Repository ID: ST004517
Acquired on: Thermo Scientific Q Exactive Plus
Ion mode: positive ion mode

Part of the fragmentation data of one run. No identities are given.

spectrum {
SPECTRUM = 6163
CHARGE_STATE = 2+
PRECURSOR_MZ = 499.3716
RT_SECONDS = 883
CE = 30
      m/z  Relative
===================
  71.0861        70
  85.1014        89
  87.0442        35
  89.0599       100
 117.0912        23
 133.0861        54
 141.1638        18
 177.1126        16
 666.4287        28
 724.4693        22
}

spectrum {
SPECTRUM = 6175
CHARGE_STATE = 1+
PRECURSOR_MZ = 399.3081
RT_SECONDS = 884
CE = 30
      m/z  Relative
===================
 149.0237         1
 399.3082       100
}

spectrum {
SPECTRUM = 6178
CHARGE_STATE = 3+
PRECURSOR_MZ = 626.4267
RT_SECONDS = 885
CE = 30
      m/z  Relative
===================
 151.0756        68
 177.0912        21
 191.1069        29
 205.1227        30
 295.3000        14
 415.3577       100
 416.3621        13
 433.3685        66
 434.3711         8
 626.4256        42
}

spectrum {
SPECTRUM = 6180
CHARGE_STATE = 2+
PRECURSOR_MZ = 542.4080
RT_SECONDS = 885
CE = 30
      m/z  Relative
===================
  85.1015        19
  87.0442        23
  89.0598        18
  97.4249        12
 101.0597        15
 115.0755        23
 117.0911       100
 175.1331        41
 233.1747        24
 291.2170        11
}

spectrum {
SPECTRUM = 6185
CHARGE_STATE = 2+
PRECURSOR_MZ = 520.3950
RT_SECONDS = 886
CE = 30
      m/z  Relative
===================
  87.0441        22
  99.0807        12
 101.0600        12
 108.0858        12
 115.0755        19
 117.0912       100
 175.1331        54
 233.1750        37
 264.2692        41
 291.2172        13
}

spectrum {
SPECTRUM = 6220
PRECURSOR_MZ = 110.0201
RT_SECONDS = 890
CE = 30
      m/z  Relative
===================
  55.1918        82
  59.8971        81
  60.9974        81
  91.6387        92
  92.9069       100
  94.5107        77
}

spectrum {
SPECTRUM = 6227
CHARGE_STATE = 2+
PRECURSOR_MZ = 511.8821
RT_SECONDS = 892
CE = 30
      m/z  Relative
===================
  71.0862        22
  87.0443        44
  89.0599        24
  97.4253        20
 108.0859        21
 115.0754        29
 117.0910       100
 133.0861        23
 175.1330        60
 233.1756        26
}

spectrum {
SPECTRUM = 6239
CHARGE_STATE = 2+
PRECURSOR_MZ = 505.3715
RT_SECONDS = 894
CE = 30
      m/z  Relative
===================
  87.0442       100
  97.4247        22
  99.0805        10
 101.0598        27
 115.0756        22
 117.0910        87
 175.1332        44
 233.1748        23
 291.2174        12
 760.5414        11
}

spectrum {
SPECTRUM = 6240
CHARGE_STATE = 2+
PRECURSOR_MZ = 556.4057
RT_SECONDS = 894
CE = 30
      m/z  Relative
===================
  87.0442        61
  89.0597        30
 101.0964        15
 115.0753        42
 117.0910       100
 131.0704        53
 133.0858        19
 157.1226        20
 175.1331        45
 233.1746        39
}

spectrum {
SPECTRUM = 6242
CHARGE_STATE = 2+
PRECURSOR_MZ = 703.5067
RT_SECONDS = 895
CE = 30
      m/z  Relative
===================
  99.0806        16
 101.0597        17
 110.0364        26
 115.0755        50
 117.0911       100
 133.0861        49
 175.1330        62
 177.1125        19
 193.0500        17
 233.1754        30
}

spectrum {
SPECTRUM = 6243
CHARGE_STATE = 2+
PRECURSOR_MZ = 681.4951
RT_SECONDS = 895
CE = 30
      m/z  Relative
===================
 101.0598        13
 110.0363        15
 115.0756        39
 117.0911       100
 133.0859        34
 157.1222        14
 175.1330        51
 193.0501        13
 233.1752        26
 681.4938        17
}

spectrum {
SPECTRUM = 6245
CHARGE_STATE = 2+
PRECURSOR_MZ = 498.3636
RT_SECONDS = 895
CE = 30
      m/z  Relative
===================
  85.1016        41
  87.0442        90
  89.0599        68
  97.4215        42
  97.4283        44
 115.0753        70
 117.0911       100
 175.1330        66
 233.1749        42
 291.2173        37
}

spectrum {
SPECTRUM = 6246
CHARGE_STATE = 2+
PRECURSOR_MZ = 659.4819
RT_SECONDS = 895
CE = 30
      m/z  Relative
===================
  99.0806        12
 101.0598        18
 110.0365        11
 115.0755        37
 117.0911       100
 133.0860        30
 157.1228        10
 175.1331        46
 193.0497        12
 233.1751        22
}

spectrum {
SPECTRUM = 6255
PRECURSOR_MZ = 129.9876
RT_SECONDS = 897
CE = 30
      m/z  Relative
===================
  50.5130        93
  54.6408        85
  55.2062        87
 104.3101       100
}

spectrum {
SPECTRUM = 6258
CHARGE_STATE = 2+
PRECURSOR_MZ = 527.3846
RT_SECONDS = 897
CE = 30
      m/z  Relative
===================
  85.1015         8
  87.0443       100
  89.0599        13
  97.4244         6
 115.0755        13
 117.0911        23
 133.0859        10
 157.1226         6
 175.1329        11
 233.1747         9
}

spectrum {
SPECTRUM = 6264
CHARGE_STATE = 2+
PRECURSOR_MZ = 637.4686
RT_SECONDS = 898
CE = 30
      m/z  Relative
===================
  89.0598        25
  99.0804        11
 101.0598        15
 115.0754        38
 117.0911       100
 133.0857        17
 157.1231        10
 175.1330        46
 233.1752        28
 637.4756        11
}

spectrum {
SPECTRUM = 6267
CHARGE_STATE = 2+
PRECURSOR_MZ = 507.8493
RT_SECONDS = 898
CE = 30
      m/z  Relative
===================
  81.0314        29
  87.0442       100
  97.4227        16
 115.0756        10
 117.0910        34
 175.1326        15
 186.1236        11
 200.1217        17
 679.4606        14
 765.4940        13
}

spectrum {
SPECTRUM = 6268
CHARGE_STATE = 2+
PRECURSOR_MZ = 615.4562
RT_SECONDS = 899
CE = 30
      m/z  Relative
===================
  87.0442        28
  89.0599        21
 101.0596        23
 115.0754        32
 117.0910       100
 133.0859        19
 175.1329        51
 233.1757        26
 615.4603        21
 922.6615        13
}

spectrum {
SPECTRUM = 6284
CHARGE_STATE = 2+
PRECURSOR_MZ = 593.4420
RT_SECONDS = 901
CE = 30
      m/z  Relative
===================
  87.0442        24
  89.0597        19
  97.0651         9
 101.0597        18
 115.0754        37
 117.0910       100
 133.0861         9
 175.1330        60
 233.1753        29
 291.2169        11
}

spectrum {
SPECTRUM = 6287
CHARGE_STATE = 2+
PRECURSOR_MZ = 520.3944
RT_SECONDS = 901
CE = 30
      m/z  Relative
===================
  87.0442        63
  99.0804        21
 101.0961        17
 108.0858        27
 115.0753        69
 117.0910       100
 175.1329        70
 204.1542        20
 233.1749        51
 291.2168        18
}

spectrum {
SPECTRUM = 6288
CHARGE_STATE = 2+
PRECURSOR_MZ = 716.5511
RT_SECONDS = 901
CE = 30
      m/z  Relative
===================
 110.0363        13
 115.0754        13
 117.0911        33
 133.0859        35
 141.1636        11
 175.1330        14
 177.1121        11
 193.0499         9
 257.2481         9
 716.5519       100
}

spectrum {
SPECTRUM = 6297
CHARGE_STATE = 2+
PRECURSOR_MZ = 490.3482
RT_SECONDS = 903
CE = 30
      m/z  Relative
===================
  87.0442       100
  88.0477         3
 101.0957         4
 115.0753         7
 117.0911        10
 157.1225         5
 175.1328         6
 203.1276         5
 233.1759         4
 313.7289         3
}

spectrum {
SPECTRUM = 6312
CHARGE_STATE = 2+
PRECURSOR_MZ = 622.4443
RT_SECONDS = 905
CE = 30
      m/z  Relative
===================
  87.0442       100
  89.0599        18
  97.4255        10
 101.0596        12
 115.0752        17
 117.0910        34
 133.0860        11
 175.1331        15
 233.1754        11
 622.4374        11
}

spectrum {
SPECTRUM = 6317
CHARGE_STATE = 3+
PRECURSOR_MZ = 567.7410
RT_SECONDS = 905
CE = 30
      m/z  Relative
===================
 133.0860       100
 175.1325        92
 177.1125        58
 233.1740        48
 547.3314        19
 588.5754        18
 622.4001        23
1114.1398        18
1483.9709        19
1517.5527        19
}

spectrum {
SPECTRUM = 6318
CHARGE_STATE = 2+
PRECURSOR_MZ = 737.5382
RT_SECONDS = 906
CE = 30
      m/z  Relative
===================
 110.0363        40
 115.0754        69
 117.0910       100
 133.0859        49
 157.1227        28
 175.1330        64
 193.0493        35
 206.0578        29
 233.1751        38
 737.5344        35
}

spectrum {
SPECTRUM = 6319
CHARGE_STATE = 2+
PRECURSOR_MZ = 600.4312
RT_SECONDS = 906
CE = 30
      m/z  Relative
===================
  87.0442       100
  89.0598        18
  97.4262        11
 101.0599         8
 115.0755        16
 117.0909        28
 133.0859        11
 175.1331        14
 283.2633        29
 344.3157        19
}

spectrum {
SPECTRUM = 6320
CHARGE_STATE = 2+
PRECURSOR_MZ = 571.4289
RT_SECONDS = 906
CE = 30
      m/z  Relative
===================
  87.0442        43
  89.0598        20
  99.0807        10
 101.0596        24
 115.0756        37
 117.0910       100
 133.0858        11
 175.1328        57
 233.1750        37
 291.2164         9
}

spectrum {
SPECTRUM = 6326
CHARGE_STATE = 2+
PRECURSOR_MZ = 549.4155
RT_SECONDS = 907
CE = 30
      m/z  Relative
===================
  87.0442        22
  97.4235        12
  99.0805        12
 101.0598        30
 115.0753        25
 117.0911       100
 175.1328        47
 233.1752        33
 291.2161        11
 349.2585        10
}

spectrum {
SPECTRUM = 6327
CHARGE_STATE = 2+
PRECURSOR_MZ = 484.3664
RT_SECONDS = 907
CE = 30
      m/z  Relative
===================
  71.0860        71
  85.1013       100
  87.0442        24
  89.0598        97
 117.0909        28
 133.0858        60
 141.1638        21
 578.3719        22
 636.4152        22
 694.4591        19
}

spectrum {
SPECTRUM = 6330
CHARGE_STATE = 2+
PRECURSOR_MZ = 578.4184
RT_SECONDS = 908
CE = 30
      m/z  Relative
===================
  87.0443       100
  89.0600        10
  97.4275         8
 101.0964         6
 115.0756        13
 117.0911        23
 175.1331        11
 203.1281         5
 233.1752         7
 300.2903        11
}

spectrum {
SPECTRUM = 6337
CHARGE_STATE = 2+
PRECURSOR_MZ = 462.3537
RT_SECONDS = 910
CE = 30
      m/z  Relative
===================
  68.2956        35
  71.0861       100
  85.1015        88
  87.0444        19
  89.0599        84
  97.4236        21
 117.0913        42
 133.0862        37
 592.3890        31
 650.4315        24
}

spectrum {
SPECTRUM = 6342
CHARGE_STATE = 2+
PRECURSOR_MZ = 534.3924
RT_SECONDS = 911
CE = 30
      m/z  Relative
===================
  87.0442        48
  97.4226        10
 101.0597       100
 115.0753        15
 117.0911        46
 175.1328        18
 217.1436         5
 233.1749        10
 291.2184         6
 818.5838         6
}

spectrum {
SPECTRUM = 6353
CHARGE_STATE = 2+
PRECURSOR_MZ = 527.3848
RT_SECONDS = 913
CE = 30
      m/z  Relative
===================
  87.0441        53
  89.0598        40
  97.4254        55
 101.0599        23
 108.0857        26
 115.0755        43
 117.0912       100
 175.1329        58
 233.1750        46
 291.2180        29
}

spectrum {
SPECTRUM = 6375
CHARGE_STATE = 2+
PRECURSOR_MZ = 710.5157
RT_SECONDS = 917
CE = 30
      m/z  Relative
===================
 101.0596        16
 110.0365        26
 115.0754        44
 117.0910       100
 133.0859        47
 175.1330        47
 177.1122        17
 193.0490        23
 233.1756        21
 710.5172        16
}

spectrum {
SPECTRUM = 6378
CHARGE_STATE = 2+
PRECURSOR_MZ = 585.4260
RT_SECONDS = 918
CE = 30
      m/z  Relative
===================
  87.0441        31
  99.0804        15
 101.0597        16
 108.0856        12
 115.0754        50
 117.0910       100
 131.0703        27
 157.1223        21
 175.1330        60
 233.1747        42
}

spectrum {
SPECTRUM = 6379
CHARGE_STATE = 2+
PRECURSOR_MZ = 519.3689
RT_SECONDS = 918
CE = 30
      m/z  Relative
===================
  87.0442       100
  88.0477         3
  99.0805         6
 101.0961         3
 115.0752         9
 117.0909        10
 157.1223         5
 175.1329         6
 203.1277         6
 233.1750         3
}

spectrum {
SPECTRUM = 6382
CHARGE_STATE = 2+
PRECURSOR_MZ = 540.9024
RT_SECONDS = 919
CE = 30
      m/z  Relative
===================
  87.0442        75
  89.0600        22
  97.4240        31
  99.0803        21
 101.0962        22
 108.0856        25
 115.0755        46
 117.0910       100
 175.1331        71
 233.1750        42
}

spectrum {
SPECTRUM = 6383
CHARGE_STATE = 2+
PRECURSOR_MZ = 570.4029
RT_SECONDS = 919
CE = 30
      m/z  Relative
===================
  87.0443       100
  89.0600        20
  97.0653        15
  97.4258        40
 115.0756        34
 117.0909        46
 131.0706        21
 133.0862        13
 175.1329        23
 233.1749        21
}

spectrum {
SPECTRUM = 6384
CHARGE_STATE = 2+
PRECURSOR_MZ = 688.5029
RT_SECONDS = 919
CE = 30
      m/z  Relative
===================
  97.0649        10
  99.0805        13
 101.0599        11
 115.0755        47
 117.0911       100
 119.0858        21
 133.0860        42
 175.1330        49
 177.1125        11
 233.1756        30
}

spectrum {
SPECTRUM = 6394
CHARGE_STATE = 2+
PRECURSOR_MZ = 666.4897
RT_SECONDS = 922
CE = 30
      m/z  Relative
===================
  99.0806        16
 101.0598        12
 115.0755        47
 117.0911       100
 133.0862        18
 157.1224        12
 175.1333        47
 177.1124         9
 233.1749        24
 666.4918        14
}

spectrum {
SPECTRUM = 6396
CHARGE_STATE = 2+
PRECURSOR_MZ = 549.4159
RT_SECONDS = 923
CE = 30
      m/z  Relative
===================
  87.0442        59
  99.0806        20
 108.0857        27
 115.0755        47
 117.0910       100
 157.1223        21
 175.1330        62
 233.1753        55
 262.1955        21
 291.2169        15
}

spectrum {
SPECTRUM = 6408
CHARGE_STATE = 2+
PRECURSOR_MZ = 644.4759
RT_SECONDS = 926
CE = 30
      m/z  Relative
===================
  89.0599        13
  97.4219        24
  97.4282        22
  99.0805        20
 115.0756        49
 117.0910       100
 133.0859        27
 175.1328        57
 233.1748        41
 304.2875        12
}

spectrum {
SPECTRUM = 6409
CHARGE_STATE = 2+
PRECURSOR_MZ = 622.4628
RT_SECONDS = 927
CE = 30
      m/z  Relative
===================
  87.0443        37
  89.0601        20
 115.0756        41
 117.0911       100
 118.0941        13
 157.1229        15
 175.1335        46
 233.1746        33
 291.2161        12
 349.2587        11
}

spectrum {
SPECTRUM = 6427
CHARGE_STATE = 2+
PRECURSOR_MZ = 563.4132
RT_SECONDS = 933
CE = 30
      m/z  Relative
===================
  87.0442       100
  88.0478        10
  97.4216        17
  97.4283        11
 101.0599        12
 115.0752        47
 116.0781         8
 117.0910        58
 175.1333        27
 233.1748        12
}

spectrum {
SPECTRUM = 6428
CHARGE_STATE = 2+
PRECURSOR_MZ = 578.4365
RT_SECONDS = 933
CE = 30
      m/z  Relative
===================
  87.0442        21
  97.4238        24
  99.0807        15
 115.0754        51
 117.0911       100
 175.1333        66
 233.1755        40
 262.1972        13
 291.2181        15
 407.3000        14
}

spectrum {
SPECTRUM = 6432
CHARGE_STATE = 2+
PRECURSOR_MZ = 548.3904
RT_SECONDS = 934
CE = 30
      m/z  Relative
===================
  87.0442       100
  88.0478         7
  97.4223        10
 115.0756        12
 117.0910        16
 157.1227         7
 175.1333        10
 264.2690         6
 284.7062         5
 548.3933         7
}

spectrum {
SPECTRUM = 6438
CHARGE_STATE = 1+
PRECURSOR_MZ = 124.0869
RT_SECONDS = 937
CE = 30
      m/z  Relative
===================
  50.6076       100
  50.7571        82
  51.1508        96
  75.3464        80
  97.4239        82
 105.7086        81
 116.6447        97
}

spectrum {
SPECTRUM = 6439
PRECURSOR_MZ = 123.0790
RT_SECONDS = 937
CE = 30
      m/z  Relative
===================
  52.8456        45
  53.8836        49
  61.8163        56
  71.4169        48
  97.4237       100
}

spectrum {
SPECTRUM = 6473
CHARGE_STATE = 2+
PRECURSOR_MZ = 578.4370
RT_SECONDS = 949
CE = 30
      m/z  Relative
===================
  87.0441        62
  97.4246        57
 115.0755        49
 117.0909       100
 157.1225        32
 175.1331        66
 204.1538        30
 233.1758        62
 262.1954        22
 291.2171        39
}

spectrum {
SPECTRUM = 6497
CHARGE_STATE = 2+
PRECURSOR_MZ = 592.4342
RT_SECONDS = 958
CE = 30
      m/z  Relative
===================
  87.0443       100
  97.4209        10
  97.4279        15
  99.0806        12
 115.0756        36
 117.0911        56
 157.1231        12
 159.1385         9
 175.1332        30
 233.1753        24
}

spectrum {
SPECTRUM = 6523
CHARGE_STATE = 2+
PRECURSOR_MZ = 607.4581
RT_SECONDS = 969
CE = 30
      m/z  Relative
===================
  87.0442        55
  97.4261        20
  99.0802        21
 115.0755        45
 117.0910       100
 157.1225        22
 175.1329        63
 233.1753        43
 262.1959        19
 291.2163        18
}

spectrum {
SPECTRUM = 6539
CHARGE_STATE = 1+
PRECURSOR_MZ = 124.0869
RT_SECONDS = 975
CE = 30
      m/z  Relative
===================
  50.7631        95
  78.8424        88
  80.7451       100
 105.8312        91
}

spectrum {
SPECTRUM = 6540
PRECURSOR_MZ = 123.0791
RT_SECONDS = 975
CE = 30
      m/z  Relative
===================
  57.3451        74
  58.9052        74
  68.2352        67
  75.1477        68
  84.6834        78
  85.9178        68
  97.4266       100
 105.7643        91
 110.2914        80
}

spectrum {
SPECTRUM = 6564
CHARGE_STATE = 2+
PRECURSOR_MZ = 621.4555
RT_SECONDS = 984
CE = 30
      m/z  Relative
===================
  87.0442       100
  97.4236        27
 115.0755        27
 117.0912        45
 157.1224        15
 175.1336        34
 233.1755        20
 284.7074        10
 349.2572        10
 395.2657        11
}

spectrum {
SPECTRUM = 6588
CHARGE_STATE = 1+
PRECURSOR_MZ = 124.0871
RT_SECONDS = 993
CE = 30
      m/z  Relative
===================
  52.3073        88
  84.9942        87
  95.7539       100
  98.2862        92
}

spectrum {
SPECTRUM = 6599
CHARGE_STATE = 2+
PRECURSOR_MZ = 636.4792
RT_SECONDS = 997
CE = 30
      m/z  Relative
===================
  97.0650        15
  97.4247        39
  99.0803        14
 108.0858        21
 115.0755        42
 117.0911       100
 157.1222        16
 175.1330        52
 233.1750        28
 291.2178        14
}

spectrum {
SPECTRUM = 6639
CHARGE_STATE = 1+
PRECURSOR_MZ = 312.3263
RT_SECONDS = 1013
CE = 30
      m/z  Relative
===================
 308.0849         2
 312.3263       100
}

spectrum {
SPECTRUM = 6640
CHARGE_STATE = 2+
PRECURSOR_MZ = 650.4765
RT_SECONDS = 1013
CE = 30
      m/z  Relative
===================
  97.4264        44
  99.0806        36
 101.0961        23
 108.0857        12
 115.0751        61
 117.0911       100
 157.1227        23
 175.1328        61
 233.1745        22
 926.9448        11
}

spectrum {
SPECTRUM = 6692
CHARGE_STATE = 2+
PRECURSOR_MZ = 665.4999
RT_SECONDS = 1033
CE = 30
      m/z  Relative
===================
  97.4258        18
  99.0804        17
 108.0857        24
 115.0755        37
 117.0911       100
 157.1222        22
 175.1329        65
 233.1750        38
 262.1969        12
 291.2170        15
}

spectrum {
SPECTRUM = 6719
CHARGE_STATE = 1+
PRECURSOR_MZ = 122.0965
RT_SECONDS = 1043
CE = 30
      m/z  Relative
===================
  53.1889        79
  56.4140        76
  67.2028        89
  75.4385        79
  97.4253       100
 110.5332        81
}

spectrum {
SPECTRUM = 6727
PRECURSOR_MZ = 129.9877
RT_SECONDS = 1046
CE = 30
      m/z  Relative
===================
  75.0341        21
  97.4222       100
}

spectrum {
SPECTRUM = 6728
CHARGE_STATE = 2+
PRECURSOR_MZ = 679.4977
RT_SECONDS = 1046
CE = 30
      m/z  Relative
===================
  97.4287        22
  99.0805        28
 101.0963        20
 115.0756        65
 117.0911       100
 133.0861        24
 157.1225        26
 175.1329        76
 233.1760        38
 291.2176        20
}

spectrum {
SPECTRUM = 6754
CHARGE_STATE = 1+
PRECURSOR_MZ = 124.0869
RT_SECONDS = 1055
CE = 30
      m/z  Relative
===================
  53.7608        58
  65.9389        57
  67.8694        59
  75.8835        61
  86.1977        66
 105.1862        64
 105.3478       100
}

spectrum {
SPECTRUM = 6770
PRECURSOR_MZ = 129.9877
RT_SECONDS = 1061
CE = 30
      m/z  Relative
===================
  50.1835        90
  70.3560        88
 115.7913        97
 119.8747       100
}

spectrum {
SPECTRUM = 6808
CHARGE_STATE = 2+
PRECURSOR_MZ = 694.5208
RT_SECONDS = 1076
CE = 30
      m/z  Relative
===================
  97.4231        36
  99.0808        18
 108.0858        20
 115.0757        45
 117.0911       100
 133.0857        17
 157.1225        23
 175.1333        63
 233.1755        51
 291.2156        19
}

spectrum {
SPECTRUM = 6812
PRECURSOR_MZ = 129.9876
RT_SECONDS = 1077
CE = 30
      m/z  Relative
===================
  52.0540        86
  79.7472       100
  92.0135        74
  99.4430        84
}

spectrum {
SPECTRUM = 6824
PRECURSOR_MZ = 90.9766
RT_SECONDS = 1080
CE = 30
      m/z  Relative
===================
  50.4481        32
  51.1282        28
  55.5310        23
  56.7139        26
  61.8823        28
  67.5689        26
  69.0046       100
  73.0149        30
}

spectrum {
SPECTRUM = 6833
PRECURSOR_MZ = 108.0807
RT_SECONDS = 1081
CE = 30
      m/z  Relative
===================
  60.4729        42
  65.1757        53
  69.7905       100
  70.7403        46
  97.2399        48
}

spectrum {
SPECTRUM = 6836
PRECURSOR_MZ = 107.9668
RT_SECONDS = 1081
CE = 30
      m/z  Relative
===================
  54.1950        90
  71.1650        96
  96.8225       100
  99.6655        98
 105.0428        96
}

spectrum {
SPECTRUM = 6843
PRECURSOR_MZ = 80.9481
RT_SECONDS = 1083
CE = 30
      m/z  Relative
===================
  54.0346         4
  80.9482       100
}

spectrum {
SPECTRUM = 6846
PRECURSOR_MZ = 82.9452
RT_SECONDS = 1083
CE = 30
      m/z  Relative
===================
  55.0549        32
  56.0502        17
  82.9451       100
}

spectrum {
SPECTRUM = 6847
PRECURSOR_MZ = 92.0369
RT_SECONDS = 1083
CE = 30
      m/z  Relative
===================
  50.5777        31
  52.0187       100
  70.7504        33
  80.3733        30
  82.9741        31
}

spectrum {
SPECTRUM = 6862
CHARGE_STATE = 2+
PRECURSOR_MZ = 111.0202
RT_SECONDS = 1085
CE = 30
      m/z  Relative
===================
  57.3743        11
  65.8091        14
  67.9300       100
  73.2437        11
  88.3501        13
  89.3549        13
  91.0754        12
  97.4222        37
 112.9369        15
 176.1230        15
}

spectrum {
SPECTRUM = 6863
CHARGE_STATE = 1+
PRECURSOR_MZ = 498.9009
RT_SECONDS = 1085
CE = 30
      m/z  Relative
===================
  57.0705        80
  59.0499        44
  71.0860        56
  87.0445        36
  88.0393        29
  89.0597       100
  90.9767        95
 140.0874        29
 314.2755        43
 355.2603        31
}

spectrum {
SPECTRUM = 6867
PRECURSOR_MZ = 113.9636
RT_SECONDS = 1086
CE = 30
      m/z  Relative
===================
  63.9060       100
}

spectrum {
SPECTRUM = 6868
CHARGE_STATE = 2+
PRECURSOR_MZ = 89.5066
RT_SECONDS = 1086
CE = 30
      m/z  Relative
===================
  72.9376        24
  86.5057        12
  87.0042        77
  96.0093        13
  98.5120        22
 108.9584        12
 113.9637       100
 115.9641        19
 131.9742        58
 154.9903        16
}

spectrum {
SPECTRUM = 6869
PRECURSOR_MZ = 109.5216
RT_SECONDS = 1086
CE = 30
      m/z  Relative
===================
  70.0516       100
  82.0325        71
  82.2561        64
 101.6090        61
 103.0824        69
}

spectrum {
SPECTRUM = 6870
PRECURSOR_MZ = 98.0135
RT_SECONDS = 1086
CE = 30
      m/z  Relative
===================
  55.9350        10
  56.9429        48
  57.9355       100
  71.9298         8
  72.9160         4
  72.9376        93
  81.0703        13
  87.0040        24
  90.9477        24
}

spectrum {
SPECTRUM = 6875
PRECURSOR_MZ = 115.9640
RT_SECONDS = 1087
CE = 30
      m/z  Relative
===================
  70.4876       100
  80.2984        97
}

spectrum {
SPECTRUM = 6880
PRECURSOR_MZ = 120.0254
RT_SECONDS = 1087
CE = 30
      m/z  Relative
===================
  53.2009        77
  61.8629        78
  62.2994        81
  86.2754       100
  91.9907        82
  95.1035        99
}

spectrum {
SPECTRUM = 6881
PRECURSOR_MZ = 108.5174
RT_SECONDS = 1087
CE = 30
      m/z  Relative
===================
  56.6554        67
  60.2479        64
  65.8822        75
  69.2486        73
  70.5669       100
}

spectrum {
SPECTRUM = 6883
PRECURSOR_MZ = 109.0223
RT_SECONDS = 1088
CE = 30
      m/z  Relative
===================
  56.4093        78
  61.3378        84
  83.3418       100
  86.7334        90
  96.8207        85
}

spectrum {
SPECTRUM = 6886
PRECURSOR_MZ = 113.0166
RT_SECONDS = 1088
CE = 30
      m/z  Relative
===================
  53.8102        63
  68.9248        69
  69.5185        76
  71.9784        70
  82.0633        79
  97.4237       100
}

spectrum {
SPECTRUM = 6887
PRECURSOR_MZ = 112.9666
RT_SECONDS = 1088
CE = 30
      m/z  Relative
===================
  70.5661       100
  85.7519        59
  94.0208        60
 103.4945        67
 109.3196        60
}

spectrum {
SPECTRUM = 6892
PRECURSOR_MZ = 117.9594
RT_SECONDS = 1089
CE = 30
      m/z  Relative
===================
  50.5587        81
  75.7440       100
  94.4423        87
}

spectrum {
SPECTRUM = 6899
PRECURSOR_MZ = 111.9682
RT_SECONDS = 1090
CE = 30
      m/z  Relative
===================
  50.1569        40
  69.3952        73
  69.3985       100
  69.6607        49
  93.7940        44
  97.4252        76
  98.0907        60
}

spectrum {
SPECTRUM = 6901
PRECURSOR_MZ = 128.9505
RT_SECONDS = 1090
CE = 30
      m/z  Relative
===================
  68.8667        75
  68.8709        95
  77.7678        69
  82.4770        75
  85.7506        75
  88.6773        80
 116.8394        79
 120.9650       100
}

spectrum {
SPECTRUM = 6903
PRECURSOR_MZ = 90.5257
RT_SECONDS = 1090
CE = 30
      m/z  Relative
===================
  57.9354        24
  59.9308         6
  72.0813         5
  72.9376         8
  73.9381         3
  74.9381         4
  84.9460         5
  87.0041        10
  88.0043       100
  89.0021        14
}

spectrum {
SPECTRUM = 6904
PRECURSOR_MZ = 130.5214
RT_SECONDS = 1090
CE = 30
      m/z  Relative
===================
  70.0983       100
  87.9682        51
  88.0042        59
  96.1288        47
  97.0096        91
}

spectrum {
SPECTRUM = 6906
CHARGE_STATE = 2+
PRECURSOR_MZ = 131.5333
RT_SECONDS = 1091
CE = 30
      m/z  Relative
===================
  64.4568        18
  70.9397        19
  88.0043       100
  91.6779        16
  97.0096        74
  99.5125        57
 108.5175        27
 115.9640        30
 225.0944        16
 242.0749        17
}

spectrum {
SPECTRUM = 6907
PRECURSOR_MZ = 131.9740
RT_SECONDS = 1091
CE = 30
      m/z  Relative
===================
  62.0461        17
  88.0042       100
  89.0021        27
  97.0093        76
  98.0073        51
 106.0144        18
 111.0209        19
}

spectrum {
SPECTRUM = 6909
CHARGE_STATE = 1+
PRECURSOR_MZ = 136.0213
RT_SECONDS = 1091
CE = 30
      m/z  Relative
===================
  59.3418        33
  86.4582        37
 115.2072        30
 136.0216       100
}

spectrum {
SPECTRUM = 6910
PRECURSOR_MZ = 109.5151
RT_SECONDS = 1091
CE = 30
      m/z  Relative
===================
  59.5813        80
  62.7469        72
  63.8606        85
  65.6621        92
  65.8967        75
  70.7035       100
  92.5483        75
  93.7429        78
  96.3903        85
  97.4271        95
}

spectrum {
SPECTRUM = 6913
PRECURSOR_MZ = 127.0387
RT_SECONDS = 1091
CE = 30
      m/z  Relative
===================
  56.3477        83
  69.4169        87
  87.8328        81
  98.0962       100
 110.7051        84
}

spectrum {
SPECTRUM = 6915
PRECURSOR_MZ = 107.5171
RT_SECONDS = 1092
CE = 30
      m/z  Relative
===================
  67.4903        54
  69.8659       100
  76.4877        50
  80.4487        55
  97.4246        64
 103.9672        45
}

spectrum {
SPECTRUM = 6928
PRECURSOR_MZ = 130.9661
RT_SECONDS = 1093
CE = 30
      m/z  Relative
===================
  62.0637        29
  78.8715        35
  88.0046        76
  97.0095       100
 115.0748        34
}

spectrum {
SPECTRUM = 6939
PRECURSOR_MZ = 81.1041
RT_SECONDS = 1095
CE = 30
      m/z  Relative
===================
  53.0391         6
  54.0345         8
  56.9654        21
  79.0545        12
  81.1042       100
}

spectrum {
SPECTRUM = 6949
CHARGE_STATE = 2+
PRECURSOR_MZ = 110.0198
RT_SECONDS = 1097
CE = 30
      m/z  Relative
===================
  50.9643        61
  69.8439       100
 135.1897        67
 136.1550        70
 156.0135        62
 169.6998        77
 209.0060        82
}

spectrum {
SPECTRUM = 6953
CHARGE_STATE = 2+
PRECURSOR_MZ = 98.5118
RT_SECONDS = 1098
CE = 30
      m/z  Relative
===================
  56.9428        24
  57.9354        93
  72.9376        66
  79.0546        39
  81.0701       100
  87.0041        83
  88.0042        24
  97.0094        33
 113.9636        62
 131.9742        38
}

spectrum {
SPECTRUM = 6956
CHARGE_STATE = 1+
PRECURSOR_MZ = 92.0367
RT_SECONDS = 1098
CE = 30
      m/z  Relative
===================
  52.0188        68
  59.9309        42
  65.0267        11
  89.0020       100
}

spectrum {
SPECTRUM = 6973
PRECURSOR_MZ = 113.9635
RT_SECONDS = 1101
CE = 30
      m/z  Relative
===================
  69.8129        75
  70.2996       100
  73.0131        65
  88.4641        64
}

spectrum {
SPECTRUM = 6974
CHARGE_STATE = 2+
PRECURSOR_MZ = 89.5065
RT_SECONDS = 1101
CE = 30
      m/z  Relative
===================
  55.9351         6
  72.9377        24
  87.0042        90
  96.0093        17
  98.5121        23
 108.9584        13
 113.9638       100
 115.9641         9
 131.9743        64
 154.9904        14
}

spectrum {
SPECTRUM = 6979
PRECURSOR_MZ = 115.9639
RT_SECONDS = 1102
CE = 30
      m/z  Relative
===================
  55.4689        87
  73.7289       100
  96.8137        94
 109.9659        98
}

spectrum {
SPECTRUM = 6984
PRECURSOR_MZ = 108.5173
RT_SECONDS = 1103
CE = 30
      m/z  Relative
===================
  50.5790        80
  52.0084        81
  64.5330        72
  72.3516       100
  93.6294        66
}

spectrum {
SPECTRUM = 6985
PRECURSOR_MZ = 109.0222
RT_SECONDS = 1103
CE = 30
      m/z  Relative
===================
  66.6781        77
  69.7650        75
  69.9545        76
  76.0417        88
  88.0486        77
  97.4231       100
}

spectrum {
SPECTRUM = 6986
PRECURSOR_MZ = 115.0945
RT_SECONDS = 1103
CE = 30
      m/z  Relative
===================
  71.1866        76
  77.8809       100
 104.1945        94
}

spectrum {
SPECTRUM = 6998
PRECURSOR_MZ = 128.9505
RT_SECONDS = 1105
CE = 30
      m/z  Relative
===================
  52.2846        90
  67.3534        97
  75.6671       100
  97.6898        88
}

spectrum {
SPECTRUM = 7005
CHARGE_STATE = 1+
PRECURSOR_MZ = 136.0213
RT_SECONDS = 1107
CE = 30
      m/z  Relative
===================
  58.8931        35
  85.1100        34
  93.0013        40
 110.1424        39
 136.0215       100
}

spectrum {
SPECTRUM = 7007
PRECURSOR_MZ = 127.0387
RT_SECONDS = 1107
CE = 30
      m/z  Relative
===================
  56.1967        68
  58.2264        75
  66.1585        79
  69.4664        75
  85.3204        76
 109.0767       100
 113.9252        75
 116.9560        78
}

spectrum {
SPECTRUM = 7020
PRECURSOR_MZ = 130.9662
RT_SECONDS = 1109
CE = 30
      m/z  Relative
===================
  53.8184        64
  54.8777        64
  70.3493        99
  83.6471        88
  97.4243       100
}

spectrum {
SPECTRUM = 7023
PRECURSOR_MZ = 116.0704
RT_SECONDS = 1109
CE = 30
      m/z  Relative
===================
  51.7451       100
}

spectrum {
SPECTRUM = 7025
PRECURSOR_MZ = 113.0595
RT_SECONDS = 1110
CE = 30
      m/z  Relative
===================
  54.7795        84
  56.1464        82
 111.1816       100
}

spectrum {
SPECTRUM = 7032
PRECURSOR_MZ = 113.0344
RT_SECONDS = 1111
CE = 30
      m/z  Relative
===================
  50.2211        88
  74.1480        90
  75.7716       100
 101.8519        93
 108.5437        86
}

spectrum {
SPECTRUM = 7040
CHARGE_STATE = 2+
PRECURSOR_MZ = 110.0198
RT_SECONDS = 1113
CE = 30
      m/z  Relative
===================
  61.2229       100
  66.2122        90
  96.0518        82
}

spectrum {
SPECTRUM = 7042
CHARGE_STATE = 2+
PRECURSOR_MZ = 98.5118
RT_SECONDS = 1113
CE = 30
      m/z  Relative
===================
  57.9355        34
  70.0656        21
  72.9377        31
  79.0546        34
  81.0702       100
  87.0043        48
  96.0092        19
  97.0095        17
 113.9637        29
 131.9745        20
}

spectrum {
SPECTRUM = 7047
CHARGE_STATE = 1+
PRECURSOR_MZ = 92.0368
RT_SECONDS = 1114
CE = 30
      m/z  Relative
===================
  50.0448        18
  52.0189        67
  59.9309        34
  89.0019       100
}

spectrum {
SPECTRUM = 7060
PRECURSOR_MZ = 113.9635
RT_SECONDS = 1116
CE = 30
      m/z  Relative
===================
  70.0076       100
  97.4258        44
}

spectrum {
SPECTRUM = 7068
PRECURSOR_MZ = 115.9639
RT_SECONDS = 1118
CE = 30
      m/z  Relative
===================
  70.6165        98
  81.0183        84
  93.8721       100
}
